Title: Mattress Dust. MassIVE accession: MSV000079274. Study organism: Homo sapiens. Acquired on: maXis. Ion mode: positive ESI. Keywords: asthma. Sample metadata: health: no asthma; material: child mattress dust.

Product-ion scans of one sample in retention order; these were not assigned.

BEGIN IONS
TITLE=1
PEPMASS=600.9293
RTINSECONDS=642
157.122 100
429.282 46
215.164 39
END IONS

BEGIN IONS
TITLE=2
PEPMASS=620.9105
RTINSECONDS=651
620.908 100
166.088 13
END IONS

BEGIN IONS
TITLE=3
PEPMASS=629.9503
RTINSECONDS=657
157.121 100
429.280 56
215.163 45
END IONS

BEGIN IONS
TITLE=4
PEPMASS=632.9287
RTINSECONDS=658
632.929 100
157.126 6
295.184 5
158.128 4
END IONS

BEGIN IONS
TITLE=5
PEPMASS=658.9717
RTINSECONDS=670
157.122 100
215.163 50
273.201 34
353.228 32
END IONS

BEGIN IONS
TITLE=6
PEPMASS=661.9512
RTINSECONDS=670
661.954 100
157.124 15
659.498 5
429.279 5
371.244 4
END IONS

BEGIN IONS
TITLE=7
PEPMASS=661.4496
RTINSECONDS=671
661.447 100
157.121 7
158.126 3
640.423 3
640.929 3
659.508 3
429.287 2
206.133 2
487.323 2
END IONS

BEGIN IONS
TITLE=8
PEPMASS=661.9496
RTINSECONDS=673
661.949 100
371.239 6
215.164 5
487.323 5
177.118 5
157.121 4
END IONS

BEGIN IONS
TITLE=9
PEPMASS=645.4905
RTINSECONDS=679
645.490 100
644.472 2
END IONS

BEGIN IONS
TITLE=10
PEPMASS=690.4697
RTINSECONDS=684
690.470 100
157.120 6
215.162 4
669.948 3
END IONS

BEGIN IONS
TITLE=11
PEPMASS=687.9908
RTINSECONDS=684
157.123 100
669.449 62
371.240 44
429.281 43
215.160 42
END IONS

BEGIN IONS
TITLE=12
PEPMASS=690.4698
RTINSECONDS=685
690.471 100
157.122 12
177.117 5
215.163 4
371.239 4
END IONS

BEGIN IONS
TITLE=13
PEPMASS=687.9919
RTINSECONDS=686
157.120 100
215.161 72
177.118 58
206.140 39
END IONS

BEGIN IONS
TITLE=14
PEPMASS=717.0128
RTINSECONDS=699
157.121 100
206.140 45
371.239 29
429.286 23
END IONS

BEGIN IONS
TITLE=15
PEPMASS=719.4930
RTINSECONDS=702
719.492 100
157.123 13
353.224 5
206.142 4
END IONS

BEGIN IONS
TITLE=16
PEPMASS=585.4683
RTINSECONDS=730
585.468 100
583.458 8
309.278 6
END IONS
